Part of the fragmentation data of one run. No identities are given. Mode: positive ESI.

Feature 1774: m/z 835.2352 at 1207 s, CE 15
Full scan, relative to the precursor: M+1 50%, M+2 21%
STRONG: m/z 221.0865 / 268.9970 / 281.0509 / 282.0521 / 283.0485 / 341.0177 / 355.0687 / 356.0713 / 357.0638
MEDIUM: m/z 343.0138

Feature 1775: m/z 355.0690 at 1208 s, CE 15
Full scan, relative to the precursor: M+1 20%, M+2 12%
STRONG: m/z 250.9680 / 253.1422 / 256.0731 / 262.0177 / 266.9978 / 268.9986 / 299.1130 / 307.2446 / 325.9835 / 337.2826

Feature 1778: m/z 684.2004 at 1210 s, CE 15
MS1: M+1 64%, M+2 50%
STRONG: m/z 207.0317 / 221.0842 / 341.0180 / 342.0177 / 355.0696 / 429.0858
MEDIUM: m/z 147.0658 / 266.9976 / 281.0522 / 430.0849

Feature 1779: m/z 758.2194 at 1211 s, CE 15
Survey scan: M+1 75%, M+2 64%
STRONG: m/z 281.0505 / 341.0176
MEDIUM: m/z 147.0659 / 207.0326 / 221.0853 / 282.0512 / 342.0165 / 355.0688 / 415.0349 / 503.1069

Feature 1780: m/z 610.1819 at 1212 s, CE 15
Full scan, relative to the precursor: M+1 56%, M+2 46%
STRONG: m/z 221.0844 / 266.9987 / 281.0505 / 355.0684
MEDIUM: m/z 147.0656 / 268.0010 / 283.0467 / 326.9642 / 356.0706 / 400.9843

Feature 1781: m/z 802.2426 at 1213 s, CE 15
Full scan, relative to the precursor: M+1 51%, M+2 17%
STRONG: m/z 111.0450 / 184.0718 / 184.0769 / 191.0017 / 328.2169 / 510.4138 / 559.4659 / 665.4109 / 769.3004 / 774.6465

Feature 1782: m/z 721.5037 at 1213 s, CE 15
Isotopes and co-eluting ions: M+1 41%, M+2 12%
STRONG: m/z 114.1302 / 285.2362 / 293.0514 / 308.1994 / 327.0794 / 372.7468 / 414.9106 / 424.9019 / 503.1439 / 519.8334

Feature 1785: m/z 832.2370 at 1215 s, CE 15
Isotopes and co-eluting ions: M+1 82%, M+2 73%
STRONG: m/z 221.0832 / 281.0511 / 355.0696 / 356.0709
MEDIUM: m/z 207.0319 / 266.9992 / 282.0526 / 326.9668 / 341.0161 / 832.2377

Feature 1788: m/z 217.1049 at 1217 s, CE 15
STRONG: m/z 123.0838 / 138.1286 / 146.0990 / 158.0552 / 164.1090 / 175.0208 / 186.1253 / 192.1123 / 201.1104 / 202.1144

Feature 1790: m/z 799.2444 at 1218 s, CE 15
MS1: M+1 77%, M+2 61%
STRONG: m/z 153.0916 / 394.2568 / 465.0650 / 607.3290 / 639.5076 / 680.5450 / 681.8586 / 743.0311 / 766.6644 / 769.1515

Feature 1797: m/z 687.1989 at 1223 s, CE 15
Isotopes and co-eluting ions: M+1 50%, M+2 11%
STRONG: m/z 221.0846 / 267.9973 / 341.0144 / 342.0165 / 343.0175 / 357.0700 / 431.0852
MEDIUM: m/z 266.9999 / 325.9877 / 429.0873

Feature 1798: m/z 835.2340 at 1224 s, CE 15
STRONG: m/z 221.0842 / 222.0849 / 266.9992 / 281.0502 / 282.0517 / 283.0461 / 355.0694 / 356.0710 / 357.0685 / 358.0667

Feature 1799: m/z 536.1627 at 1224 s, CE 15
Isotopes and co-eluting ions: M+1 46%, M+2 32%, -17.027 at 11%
STRONG: m/z 147.0681 / 265.0201 / 281.0477 / 281.0542 / 282.0485 / 326.9655
MEDIUM: m/z 248.9875 / 282.0557 / 283.0510 / 299.0634

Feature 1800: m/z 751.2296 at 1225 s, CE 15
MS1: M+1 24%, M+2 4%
STRONG: m/z 111.0822 / 143.0714 / 146.0939 / 219.2303 / 379.1678 / 474.3821 / 493.4205 / 678.6446 / 698.5172 / 716.1040

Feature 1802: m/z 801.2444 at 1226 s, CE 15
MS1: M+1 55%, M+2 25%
STRONG: m/z 182.8843 / 184.0756 / 363.2976 / 445.2088 / 569.9857 / 690.6586 / 696.6364 / 703.2278 / 738.0062 / 789.6434

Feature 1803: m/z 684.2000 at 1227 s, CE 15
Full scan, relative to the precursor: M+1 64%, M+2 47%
STRONG: m/z 207.0329 / 221.0840 / 341.0174 / 355.0696 / 429.0871
MEDIUM: m/z 147.0658 / 266.9976 / 281.0514 / 342.0175 / 430.0877

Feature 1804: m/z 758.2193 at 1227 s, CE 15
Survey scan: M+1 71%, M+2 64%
STRONG: m/z 221.0832 / 281.0510 / 341.0166
MEDIUM: m/z 147.0655 / 207.0313 / 282.0520 / 326.9673 / 415.0341 / 429.0898 / 503.1045

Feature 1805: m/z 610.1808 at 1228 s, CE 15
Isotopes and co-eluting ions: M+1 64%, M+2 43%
STRONG: m/z 266.9988 / 281.0505 / 355.0690 / 356.0710
MEDIUM: m/z 147.0661 / 221.0803 / 268.0003 / 282.0504 / 357.0654 / 400.9803

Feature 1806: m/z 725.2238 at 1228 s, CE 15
STRONG: m/z 106.0338 / 112.8960 / 164.1057 / 213.1055 / 277.2068 / 284.9466 / 301.1568 / 306.2246 / 382.7888 / 499.1578

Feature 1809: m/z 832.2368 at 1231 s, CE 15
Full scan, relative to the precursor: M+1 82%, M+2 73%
STRONG: m/z 221.0839 / 281.0500 / 341.0184 / 355.0685 / 356.0709
MEDIUM: m/z 149.0457 / 207.0329 / 266.9976 / 282.0535 / 357.0670

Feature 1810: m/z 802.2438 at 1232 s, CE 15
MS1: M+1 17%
STRONG: m/z 173.9463 / 283.0510 / 311.2937 / 493.0690 / 537.2100 / 613.0614 / 658.9429 / 671.3226 / 718.4444 / 767.4962

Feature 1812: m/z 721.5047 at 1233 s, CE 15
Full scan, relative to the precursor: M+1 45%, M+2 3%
STRONG: m/z 176.8745 / 218.2685 / 218.9277 / 310.2793 / 345.6751 / 409.3193 / 536.3492 / 617.2914 / 687.6672 / 721.4994

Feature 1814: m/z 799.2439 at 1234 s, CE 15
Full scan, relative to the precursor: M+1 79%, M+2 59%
STRONG: m/z 138.8788 / 321.7633 / 330.7755 / 423.4883 / 492.8796 / 493.2806 / 508.3791 / 530.2714 / 537.2817 / 548.8782

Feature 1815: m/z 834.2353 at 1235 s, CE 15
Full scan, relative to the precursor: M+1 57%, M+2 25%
STRONG: m/z 221.0831 / 266.9992 / 281.0514 / 341.0170 / 355.0667 / 356.0683 / 356.0756 / 357.0664 / 834.2335
MEDIUM: m/z 343.0148

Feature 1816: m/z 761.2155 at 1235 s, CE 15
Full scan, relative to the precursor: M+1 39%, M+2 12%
STRONG: m/z 147.0665 / 281.0502 / 282.0514 / 283.0481 / 341.0159 / 343.0193
MEDIUM: m/z 221.0808 / 221.0865 / 343.0106 / 761.2106

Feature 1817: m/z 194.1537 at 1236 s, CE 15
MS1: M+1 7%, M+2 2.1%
STRONG: m/z 106.0733 / 109.0903 / 121.0892 / 124.0764 / 136.1110 / 149.0876 / 164.1104 / 165.0704 / 166.1635 / 192.1362

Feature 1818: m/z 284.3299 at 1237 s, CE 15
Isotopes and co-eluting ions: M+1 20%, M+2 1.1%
STRONG: m/z 284.3293
MEDIUM: m/z 193.9822 / 222.9366 / 250.9683 / 251.1655 / 267.0022 / 271.1195
WEAK: m/z 186.1053 / 252.9489 / 252.9733

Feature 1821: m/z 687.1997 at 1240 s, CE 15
STRONG: m/z 209.0287 / 221.0840 / 281.0497 / 341.0213 / 342.0180 / 343.0167 / 357.0674 / 431.0854
MEDIUM: m/z 207.0309 / 687.1968

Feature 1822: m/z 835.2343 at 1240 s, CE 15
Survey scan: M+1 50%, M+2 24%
STRONG: m/z 221.0834 / 267.0009 / 281.0505 / 342.0197 / 355.0695 / 356.0707 / 357.0675
MEDIUM: m/z 282.0498 / 283.0494 / 341.0197

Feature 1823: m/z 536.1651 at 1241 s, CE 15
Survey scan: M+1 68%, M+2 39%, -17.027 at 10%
STRONG: m/z 281.0502 / 282.0518
MEDIUM: m/z 147.0658 / 149.0455 / 207.0331 / 221.0835 / 248.9912 / 265.0224 / 299.0648 / 326.9639

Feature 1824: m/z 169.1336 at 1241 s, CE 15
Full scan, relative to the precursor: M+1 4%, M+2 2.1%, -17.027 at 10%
STRONG: m/z 111.0554 / 156.0676 / 169.1324

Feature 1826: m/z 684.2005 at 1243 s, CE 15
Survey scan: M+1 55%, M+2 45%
STRONG: m/z 207.0320 / 266.9996 / 341.0167 / 342.0172 / 355.0691 / 429.0881
MEDIUM: m/z 147.0665 / 221.0845 / 281.0508 / 430.0908

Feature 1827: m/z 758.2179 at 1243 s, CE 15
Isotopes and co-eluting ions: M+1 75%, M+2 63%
STRONG: m/z 281.0506 / 341.0161
MEDIUM: m/z 147.0662 / 221.0837 / 266.9981 / 282.0525 / 326.9672 / 343.0155 / 355.0699 / 415.0352

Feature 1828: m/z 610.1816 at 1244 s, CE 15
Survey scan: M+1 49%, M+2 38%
STRONG: m/z 221.0857 / 266.9989 / 281.0510 / 355.0706 / 356.0689
MEDIUM: m/z 147.0652 / 282.0500 / 357.0677 / 400.9821 / 402.9793

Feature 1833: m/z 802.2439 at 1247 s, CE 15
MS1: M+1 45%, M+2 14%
STRONG: m/z 135.8740 / 153.0901 / 184.0777 / 506.3651 / 639.3257 / 665.4257 / 688.4838 / 753.0084 / 779.5474 / 786.5698

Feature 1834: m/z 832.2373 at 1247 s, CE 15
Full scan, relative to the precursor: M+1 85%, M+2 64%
STRONG: m/z 221.0846 / 281.0514 / 355.0695
MEDIUM: m/z 147.0661 / 207.0318 / 266.9995 / 282.0494 / 341.0170 / 356.0695 / 357.0697

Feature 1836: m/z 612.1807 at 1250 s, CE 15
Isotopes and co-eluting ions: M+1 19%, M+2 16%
STRONG: m/z 221.0869 / 222.0836 / 266.9987 / 268.0013 / 281.0514 / 282.0487 / 283.0495 / 355.0693 / 356.0717 / 357.0641

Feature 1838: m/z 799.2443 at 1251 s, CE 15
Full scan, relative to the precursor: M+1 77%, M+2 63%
STRONG: m/z 104.0737 / 260.0803 / 347.9606 / 388.4137 / 551.5911 / 617.5242 / 617.6406 / 691.8669 / 733.4909 / 749.2448

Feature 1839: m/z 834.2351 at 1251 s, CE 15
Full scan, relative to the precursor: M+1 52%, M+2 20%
STRONG: m/z 221.0855 / 281.0512 / 282.0490 / 355.0706 / 356.0725 / 357.0664
MEDIUM: m/z 266.9987 / 283.0485 / 341.0162 / 342.0180

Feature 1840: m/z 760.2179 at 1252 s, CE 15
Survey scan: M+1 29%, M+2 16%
STRONG: m/z 147.0666 / 207.0345 / 221.0831 / 281.0472 / 281.0540 / 282.0531 / 283.0474 / 341.0177 / 342.0149 / 760.2166

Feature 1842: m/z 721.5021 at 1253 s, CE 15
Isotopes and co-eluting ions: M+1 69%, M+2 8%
STRONG: m/z 137.9621
MEDIUM: m/z 112.9006 / 312.3205 / 387.0245 / 481.1989 / 490.8063 / 503.1273 / 512.2620 / 523.8745 / 721.4988

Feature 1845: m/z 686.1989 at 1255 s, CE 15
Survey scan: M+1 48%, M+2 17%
STRONG: m/z 207.0321 / 221.0849 / 341.0174 / 342.0186 / 343.0154 / 355.0717 / 356.0644 / 430.0916 / 431.0898
MEDIUM: m/z 281.0518

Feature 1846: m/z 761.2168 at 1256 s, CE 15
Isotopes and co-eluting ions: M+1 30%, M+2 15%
STRONG: m/z 281.0515 / 282.0512 / 283.0502 / 328.9634 / 341.0168 / 343.0163
MEDIUM: m/z 147.0653 / 223.0799 / 417.0332 / 505.0986

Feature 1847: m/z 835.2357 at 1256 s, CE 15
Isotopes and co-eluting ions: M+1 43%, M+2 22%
STRONG: m/z 221.0836 / 281.0507 / 355.0720 / 356.0686 / 357.0735 / 570.4307
MEDIUM: m/z 266.9967 / 283.0538 / 343.0131 / 357.0606

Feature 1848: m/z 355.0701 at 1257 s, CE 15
STRONG: m/z 165.9822 / 178.9695 / 183.1172 / 244.1692 / 268.9754 / 296.9142 / 324.9781 / 326.9599 / 327.6599 / 341.0131

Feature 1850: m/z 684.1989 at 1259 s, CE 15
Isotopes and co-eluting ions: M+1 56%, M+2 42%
STRONG: m/z 207.0322 / 221.0848 / 281.0494 / 341.0161 / 342.0162 / 355.0688 / 429.0864
MEDIUM: m/z 147.0650 / 267.0017 / 343.0146

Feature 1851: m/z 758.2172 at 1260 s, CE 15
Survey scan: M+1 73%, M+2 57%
STRONG: m/z 221.0836 / 281.0502 / 282.0514 / 341.0172
MEDIUM: m/z 147.0666 / 207.0313 / 342.0167 / 355.0684 / 415.0377 / 758.2148

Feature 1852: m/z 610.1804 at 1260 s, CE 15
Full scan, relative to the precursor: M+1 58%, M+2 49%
STRONG: m/z 221.0845 / 266.9974 / 281.0509 / 355.0681 / 356.0694 / 400.9844
MEDIUM: m/z 147.0646 / 267.9950 / 282.0470 / 357.0679

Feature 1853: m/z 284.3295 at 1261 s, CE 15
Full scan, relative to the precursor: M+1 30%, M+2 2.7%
STRONG: m/z 284.3304
MEDIUM: m/z 222.9360 / 242.1928 / 250.9509 / 250.9662 / 266.9983 / 268.9789
WEAK: m/z 140.9699 / 193.0680 / 227.1884

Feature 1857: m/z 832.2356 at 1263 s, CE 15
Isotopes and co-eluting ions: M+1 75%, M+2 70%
STRONG: m/z 221.0857 / 266.9990 / 281.0502 / 341.0178 / 355.0683 / 356.0672
MEDIUM: m/z 147.0654 / 207.0311 / 282.0508 / 357.0663

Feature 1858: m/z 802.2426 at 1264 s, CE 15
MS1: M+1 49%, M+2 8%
STRONG: m/z 176.8753 / 184.0712 / 271.2196 / 388.1414 / 601.4099 / 617.2896 / 653.5253 / 692.8297 / 696.2947 / 738.4641

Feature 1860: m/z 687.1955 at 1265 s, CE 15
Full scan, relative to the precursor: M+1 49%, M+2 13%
STRONG: m/z 147.0654 / 266.9996 / 341.0199 / 342.0151 / 343.0104 / 343.0178 / 344.0127 / 357.0665 / 431.0851 / 440.3008

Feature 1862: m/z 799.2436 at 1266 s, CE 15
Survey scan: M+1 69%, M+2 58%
STRONG: m/z 174.8627 / 184.0741 / 224.9382 / 228.1579 / 248.1987 / 369.3440 / 416.8087 / 496.5938 / 667.3745 / 768.3985

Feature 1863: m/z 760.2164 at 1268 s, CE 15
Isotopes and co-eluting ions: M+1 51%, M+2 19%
STRONG: m/z 147.0656 / 281.0506 / 282.0524 / 341.0174
MEDIUM: m/z 207.0324 / 221.0835 / 222.0853 / 283.0483 / 342.0143 / 355.0698

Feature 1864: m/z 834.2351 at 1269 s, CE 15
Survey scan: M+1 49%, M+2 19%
STRONG: m/z 147.0657 / 221.0861 / 281.0512 / 282.0509 / 283.0480 / 355.0681 / 356.0693 / 357.0657
MEDIUM: m/z 341.0186 / 834.2394

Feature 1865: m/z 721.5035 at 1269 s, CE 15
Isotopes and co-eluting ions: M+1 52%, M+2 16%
STRONG: m/z 124.1140 / 190.1357 / 506.5905 / 513.4000 / 636.4326 / 703.7064 / 721.4976
MEDIUM: m/z 112.8980 / 137.0611 / 208.0332

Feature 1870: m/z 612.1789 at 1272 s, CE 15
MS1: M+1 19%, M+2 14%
STRONG: m/z 221.0844 / 222.0833 / 267.9971 / 268.9963 / 281.0501 / 282.0532 / 283.0504 / 355.0699 / 356.0669 / 357.0710

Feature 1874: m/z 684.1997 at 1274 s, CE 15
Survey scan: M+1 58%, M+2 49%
STRONG: m/z 207.0323 / 221.0852 / 266.9984 / 341.0167 / 355.0703 / 429.0865
MEDIUM: m/z 147.0648 / 281.0493 / 342.0217 / 400.9812

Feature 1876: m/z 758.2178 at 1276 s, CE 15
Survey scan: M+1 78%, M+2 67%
STRONG: m/z 281.0506 / 341.0160
MEDIUM: m/z 147.0657 / 207.0325 / 221.0845 / 266.9988 / 282.0490 / 355.0676 / 415.0354 / 429.0862

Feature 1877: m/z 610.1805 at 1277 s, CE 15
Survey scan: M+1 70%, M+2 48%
STRONG: m/z 221.0837 / 266.9990 / 281.0509 / 355.0691
MEDIUM: m/z 147.0654 / 268.0004 / 282.0512 / 356.0674 / 357.0660 / 400.9825

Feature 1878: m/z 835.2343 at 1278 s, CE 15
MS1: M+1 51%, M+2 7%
STRONG: m/z 221.0833 / 266.9981 / 281.0507 / 282.0508 / 283.0522 / 355.0704 / 356.0706 / 357.0678
MEDIUM: m/z 223.0820 / 343.0150

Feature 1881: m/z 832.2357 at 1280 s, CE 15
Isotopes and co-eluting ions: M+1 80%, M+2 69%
STRONG: m/z 221.0846 / 281.0499 / 355.0691 / 356.0695
MEDIUM: m/z 207.0311 / 266.9983 / 282.0516 / 341.0133 / 341.0200 / 832.2360

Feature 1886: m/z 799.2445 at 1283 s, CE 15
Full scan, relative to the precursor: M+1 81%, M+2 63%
STRONG: m/z 188.8640 / 413.4071 / 440.8615 / 506.6039 / 527.4570 / 577.5737 / 700.2321 / 721.0947 / 772.6314 / 772.6441

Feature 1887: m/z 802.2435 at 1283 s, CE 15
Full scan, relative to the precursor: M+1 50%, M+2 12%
STRONG: m/z 111.1105 / 283.0500 / 351.0668 / 480.3331 / 597.9368 / 634.8553 / 670.5551 / 705.7550 / 756.8516 / 775.6580

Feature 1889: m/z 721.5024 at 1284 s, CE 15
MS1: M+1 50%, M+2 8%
STRONG: m/z 136.1737 / 248.9984 / 367.1016 / 448.5512 / 525.4292 / 541.1826 / 593.3434 / 663.2762 / 687.0519 / 706.4626

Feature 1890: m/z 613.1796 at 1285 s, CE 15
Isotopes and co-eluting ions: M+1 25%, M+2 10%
STRONG: m/z 223.0668 / 223.0786 / 268.9928 / 283.0444 / 355.0683 / 357.0677 / 358.0593 / 358.0682 / 402.9783 / 474.3277

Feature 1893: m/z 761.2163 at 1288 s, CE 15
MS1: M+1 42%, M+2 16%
STRONG: m/z 147.0670 / 221.0833 / 281.0507 / 282.0494 / 283.0449 / 283.0515 / 341.0202 / 343.0102 / 355.0669
MEDIUM: m/z 207.0296

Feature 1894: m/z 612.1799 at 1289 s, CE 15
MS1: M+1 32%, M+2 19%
STRONG: m/z 221.0842 / 266.9990 / 268.9954 / 281.0488 / 282.0507 / 283.0506 / 355.0712 / 356.0701 / 357.0655
MEDIUM: m/z 222.0818

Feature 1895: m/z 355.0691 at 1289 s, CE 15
STRONG: m/z 266.9979
MEDIUM: m/z 125.0840 / 250.9688 / 299.1852 / 323.1872 / 324.1787 / 324.9860 / 338.2502 / 340.1904 / 342.0251

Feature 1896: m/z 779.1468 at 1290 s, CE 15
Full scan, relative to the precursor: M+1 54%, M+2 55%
STRONG: m/z 537.1065 / 779.1483
MEDIUM: m/z 177.1576 / 255.2307 / 340.6770 / 403.1051 / 510.4647 / 535.5425 / 652.2878 / 755.5533

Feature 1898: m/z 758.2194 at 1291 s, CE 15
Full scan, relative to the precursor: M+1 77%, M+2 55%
STRONG: m/z 281.0505 / 341.0182
MEDIUM: m/z 147.0671 / 207.0321 / 221.0839 / 282.0519 / 326.9640 / 355.0706 / 415.0359 / 429.0871

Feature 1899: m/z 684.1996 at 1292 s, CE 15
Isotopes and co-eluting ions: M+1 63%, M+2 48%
STRONG: m/z 221.0849 / 341.0178 / 342.0189 / 355.0693 / 429.0874
MEDIUM: m/z 207.0326 / 266.9967 / 281.0497 / 343.0143 / 430.0875

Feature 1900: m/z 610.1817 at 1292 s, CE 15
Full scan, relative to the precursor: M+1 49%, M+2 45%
STRONG: m/z 221.0839 / 266.9987 / 281.0501 / 355.0685 / 356.0697 / 400.9834
MEDIUM: m/z 149.0451 / 268.0003 / 326.9636 / 357.0657

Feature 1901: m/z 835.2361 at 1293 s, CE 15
STRONG: m/z 117.9836 / 221.0842 / 281.0509 / 282.0533 / 283.0510 / 351.8331 / 355.0698 / 356.0678 / 357.0658
MEDIUM: m/z 835.2302

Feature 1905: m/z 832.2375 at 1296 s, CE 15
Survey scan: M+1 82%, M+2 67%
STRONG: m/z 221.0844 / 281.0495 / 355.0690 / 356.0710
MEDIUM: m/z 147.0658 / 266.9998 / 282.0485 / 341.0161 / 357.0655 / 832.2413

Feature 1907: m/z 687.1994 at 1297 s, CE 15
STRONG: m/z 147.0656 / 221.0849 / 268.9983 / 281.0497 / 341.0178 / 342.0192 / 343.0110 / 343.0184 / 431.0884 / 432.0822

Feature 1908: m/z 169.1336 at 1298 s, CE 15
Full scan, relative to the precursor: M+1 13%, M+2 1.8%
STRONG: m/z 124.0745 / 126.0925 / 129.0478 / 152.1089 / 169.1318
MEDIUM: m/z 107.0631 / 134.9939 / 169.1374

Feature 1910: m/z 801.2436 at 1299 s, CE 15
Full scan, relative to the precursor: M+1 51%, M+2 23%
STRONG: m/z 704.0130
MEDIUM: m/z 157.8250 / 260.1696 / 328.7414 / 414.0659 / 474.0564 / 504.9337 / 537.5563 / 703.2650 / 710.1591

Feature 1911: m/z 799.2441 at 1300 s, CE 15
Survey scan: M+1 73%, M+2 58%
STRONG: m/z 335.0177 / 373.0717 / 473.5520 / 487.1688 / 632.1228 / 632.1724 / 656.8417 / 680.5290 / 700.2261 / 799.2465

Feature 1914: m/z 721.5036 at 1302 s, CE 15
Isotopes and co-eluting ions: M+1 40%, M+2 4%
STRONG: m/z 139.9174 / 155.0975 / 186.1505 / 262.7787 / 284.2625 / 326.3071 / 336.3236 / 470.1450 / 578.5722 / 584.8151

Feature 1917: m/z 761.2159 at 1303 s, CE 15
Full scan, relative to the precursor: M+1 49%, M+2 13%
STRONG: m/z 147.0667 / 281.0520 / 282.0504 / 283.0478 / 343.0152 / 357.0627 / 761.2200
MEDIUM: m/z 341.0137 / 341.0207 / 356.0736

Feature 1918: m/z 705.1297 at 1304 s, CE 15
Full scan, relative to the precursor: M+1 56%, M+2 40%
STRONG: m/z 705.1208 / 705.1342
MEDIUM: m/z 173.9378 / 274.1362 / 278.1423 / 609.7669 / 638.5443 / 658.8798 / 671.5286 / 689.8889

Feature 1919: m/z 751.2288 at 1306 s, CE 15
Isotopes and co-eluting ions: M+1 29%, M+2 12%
STRONG: m/z 187.0750 / 220.2149 / 282.0911 / 324.3150 / 352.7644 / 472.3253 / 479.4134 / 482.4267 / 595.3878 / 749.6808

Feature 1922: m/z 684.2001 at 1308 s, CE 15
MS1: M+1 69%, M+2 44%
STRONG: m/z 207.0325 / 221.0844 / 341.0172 / 429.0871
MEDIUM: m/z 266.9982 / 281.0506 / 342.0190 / 343.0116 / 355.0700 / 430.0873

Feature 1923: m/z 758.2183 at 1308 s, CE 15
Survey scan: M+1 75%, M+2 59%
STRONG: m/z 221.0837 / 281.0511 / 341.0172
MEDIUM: m/z 147.0660 / 207.0312 / 282.0507 / 283.0500 / 355.0710 / 415.0373 / 758.2178

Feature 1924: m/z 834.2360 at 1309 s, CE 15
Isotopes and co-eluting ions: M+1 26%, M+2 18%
STRONG: m/z 221.0849 / 266.9971 / 281.0510 / 282.0522 / 283.0481 / 341.0184 / 355.0681 / 356.0678 / 356.0755 / 357.0693

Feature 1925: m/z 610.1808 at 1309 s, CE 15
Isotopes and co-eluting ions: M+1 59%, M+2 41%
STRONG: m/z 221.0841 / 266.9971 / 281.0505 / 355.0679 / 356.0709
MEDIUM: m/z 147.0657 / 222.0825 / 326.9673 / 357.0695 / 400.9799

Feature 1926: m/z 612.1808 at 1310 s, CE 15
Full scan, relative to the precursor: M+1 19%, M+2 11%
STRONG: m/z 221.0854 / 222.0867 / 223.0800 / 266.9986 / 268.0008 / 282.0498 / 283.0475 / 355.0697 / 357.0659 / 401.9813

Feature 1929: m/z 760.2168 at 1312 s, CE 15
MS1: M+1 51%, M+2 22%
STRONG: m/z 147.0665 / 221.0838 / 281.0508 / 282.0492 / 283.0491 / 341.0178
MEDIUM: m/z 282.0548 / 326.9651 / 343.0152 / 760.2165

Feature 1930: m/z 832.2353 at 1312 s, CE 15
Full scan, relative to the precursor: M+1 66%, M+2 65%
STRONG: m/z 221.0839 / 266.9990 / 281.0502 / 355.0689 / 356.0694
MEDIUM: m/z 147.0660 / 207.0321 / 282.0511 / 341.0156 / 357.0686

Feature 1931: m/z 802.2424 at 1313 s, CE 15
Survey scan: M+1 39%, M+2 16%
STRONG: m/z 175.1523 / 305.1497 / 449.0421 / 570.0285 / 583.5780 / 603.5192 / 673.5518 / 722.4905 / 734.1289 / 774.6787

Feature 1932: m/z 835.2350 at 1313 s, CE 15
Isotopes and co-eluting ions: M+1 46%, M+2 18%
STRONG: m/z 221.0831 / 223.0812 / 281.0484 / 281.0540 / 282.0520 / 283.0479 / 355.0640 / 355.0717 / 356.0698 / 357.0632

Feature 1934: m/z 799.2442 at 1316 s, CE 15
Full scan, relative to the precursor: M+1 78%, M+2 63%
STRONG: m/z 116.8594 / 168.1353 / 419.4814 / 460.6711 / 527.4688 / 544.2602 / 623.4668 / 653.0580 / 676.4259 / 759.9453

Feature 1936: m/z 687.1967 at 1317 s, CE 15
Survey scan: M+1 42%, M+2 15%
STRONG: m/z 147.0664 / 164.9115 / 207.0319 / 221.0840 / 341.0111 / 342.0160 / 343.0162 / 355.0694 / 357.0651 / 431.0898

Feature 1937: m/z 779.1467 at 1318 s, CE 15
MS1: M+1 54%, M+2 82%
STRONG: m/z 779.1495
MEDIUM: m/z 225.0950 / 227.1951 / 227.2017 / 537.4801 / 570.7983 / 638.3381 / 666.9276 / 714.8668 / 723.3846

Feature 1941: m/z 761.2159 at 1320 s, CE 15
STRONG: m/z 147.0663 / 221.0841 / 281.0481 / 281.0540 / 282.0514 / 283.0455 / 341.0167 / 343.0141
MEDIUM: m/z 284.0532 / 342.0140

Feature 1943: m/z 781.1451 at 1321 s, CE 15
STRONG: m/z 368.1153 / 509.4586 / 537.4790 / 757.1997 / 781.1356 / 781.1511
MEDIUM: m/z 133.0841 / 523.4598 / 618.0800 / 735.6249

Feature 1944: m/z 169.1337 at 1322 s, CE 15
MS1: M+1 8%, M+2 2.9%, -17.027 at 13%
STRONG: m/z 136.1159
MEDIUM: m/z 130.0702 / 142.0771 / 151.0261 / 151.0860 / 169.1309

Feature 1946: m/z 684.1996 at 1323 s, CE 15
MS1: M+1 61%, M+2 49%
STRONG: m/z 207.0320 / 221.0841 / 281.0509 / 341.0170 / 355.0675 / 429.0874
MEDIUM: m/z 147.0658 / 266.9982 / 342.0142 / 343.0157

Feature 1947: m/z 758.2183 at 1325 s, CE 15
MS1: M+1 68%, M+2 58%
STRONG: m/z 281.0498 / 341.0171
MEDIUM: m/z 147.0663 / 207.0317 / 221.0838 / 282.0501 / 283.0484 / 326.9657 / 429.0866 / 758.2170

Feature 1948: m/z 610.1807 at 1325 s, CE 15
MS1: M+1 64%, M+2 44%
STRONG: m/z 266.9985 / 281.0500 / 355.0684
MEDIUM: m/z 147.0670 / 221.0807 / 221.0886 / 282.0503 / 356.0676 / 357.0684 / 400.9831

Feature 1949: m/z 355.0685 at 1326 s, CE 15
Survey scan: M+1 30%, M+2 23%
STRONG: m/z 213.1519 / 230.1829 / 250.9644 / 251.1722 / 266.9967 / 268.9929 / 279.0854 / 281.0420 / 324.9857 / 341.1956

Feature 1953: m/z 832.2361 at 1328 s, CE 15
STRONG: m/z 221.0838 / 266.9990 / 281.0510 / 355.0677 / 356.0686
MEDIUM: m/z 147.0653 / 222.0845 / 282.0514 / 341.0141 / 357.0670

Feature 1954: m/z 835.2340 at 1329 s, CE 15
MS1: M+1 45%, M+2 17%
STRONG: m/z 147.0657 / 207.0329 / 221.0826 / 222.0857 / 281.0493 / 282.0496 / 283.0480 / 355.0697 / 356.0703 / 357.0664

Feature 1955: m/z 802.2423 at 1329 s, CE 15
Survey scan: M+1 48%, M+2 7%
STRONG: m/z 112.8973 / 184.0700 / 207.8498 / 296.2286 / 314.2708 / 396.9525 / 404.8041 / 468.7340 / 493.5554 / 510.4242

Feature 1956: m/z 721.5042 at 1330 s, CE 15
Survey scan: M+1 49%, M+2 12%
STRONG: m/z 175.1646
MEDIUM: m/z 110.0981 / 236.1968 / 264.1353 / 330.3303 / 370.7997
WEAK: m/z 253.1378 / 445.0256 / 645.4579 / 673.5167

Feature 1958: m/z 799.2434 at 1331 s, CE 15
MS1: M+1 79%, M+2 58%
STRONG: m/z 234.9355 / 247.9944 / 346.0338 / 423.2058 / 484.5257 / 596.6363 / 664.6075 / 691.0186 / 702.0663 / 759.2761

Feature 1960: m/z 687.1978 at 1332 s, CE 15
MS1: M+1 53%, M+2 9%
STRONG: m/z 207.0294 / 266.9982 / 328.3638 / 341.0174 / 343.0159 / 431.0829 / 432.0879
MEDIUM: m/z 342.0200 / 344.0168 / 357.0620

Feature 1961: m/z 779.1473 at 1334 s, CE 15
STRONG: m/z 779.1461
MEDIUM: m/z 141.0901 / 209.0123 / 282.2743 / 299.2541 / 508.4107 / 523.4695 / 714.2865 / 745.6797 / 767.6823

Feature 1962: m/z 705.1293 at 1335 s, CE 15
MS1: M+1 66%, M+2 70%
STRONG: m/z 705.1287
MEDIUM: m/z 160.9045 / 292.2960 / 408.2518 / 425.9564 / 505.1573 / 519.9079 / 577.2032 / 637.6302 / 703.5202

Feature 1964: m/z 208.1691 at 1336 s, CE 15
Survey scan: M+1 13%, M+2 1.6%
STRONG: m/z 178.1227 / 192.1378 / 193.1444 / 208.1697
MEDIUM: m/z 136.0735 / 162.0936 / 163.0999 / 165.1137 / 176.1084 / 177.1120

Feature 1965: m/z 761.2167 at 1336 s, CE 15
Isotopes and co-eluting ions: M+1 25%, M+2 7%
STRONG: m/z 281.0503 / 282.0516 / 283.0486
MEDIUM: m/z 147.0666 / 207.0336 / 208.0337 / 221.0844 / 284.0453 / 341.0180 / 343.0139

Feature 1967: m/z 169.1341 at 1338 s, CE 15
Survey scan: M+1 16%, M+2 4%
STRONG: m/z 169.1333
MEDIUM: m/z 153.0916 / 163.6421

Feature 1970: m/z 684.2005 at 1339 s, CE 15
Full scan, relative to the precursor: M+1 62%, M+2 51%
STRONG: m/z 207.0312 / 221.0844 / 341.0165 / 355.0682 / 429.0862
MEDIUM: m/z 147.0661 / 267.0008 / 281.0506 / 342.0190 / 343.0140

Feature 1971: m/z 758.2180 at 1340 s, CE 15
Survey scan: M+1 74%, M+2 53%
STRONG: m/z 281.0512 / 341.0179
MEDIUM: m/z 147.0663 / 207.0323 / 221.0840 / 282.0512 / 283.0459 / 342.0188 / 355.0688 / 429.0881

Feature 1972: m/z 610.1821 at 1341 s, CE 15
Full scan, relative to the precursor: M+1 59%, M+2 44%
STRONG: m/z 221.0845 / 266.9999 / 281.0532 / 355.0703
MEDIUM: m/z 147.0662 / 267.9989 / 356.0695 / 357.0660 / 400.9804 / 400.9889

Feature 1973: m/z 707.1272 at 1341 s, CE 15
STRONG: m/z 367.1048 / 693.1835 / 707.1321
MEDIUM: m/z 246.1787 / 333.2170 / 358.0688 / 367.1139 / 415.1761 / 613.4735 / 669.0078

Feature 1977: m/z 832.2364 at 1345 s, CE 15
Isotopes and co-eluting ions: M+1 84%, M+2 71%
STRONG: m/z 221.0852 / 266.9990 / 281.0503 / 341.0167 / 355.0700 / 356.0691
MEDIUM: m/z 147.0662 / 283.0471 / 326.9657 / 357.0687

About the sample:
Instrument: Waters SYNAPT G2-S
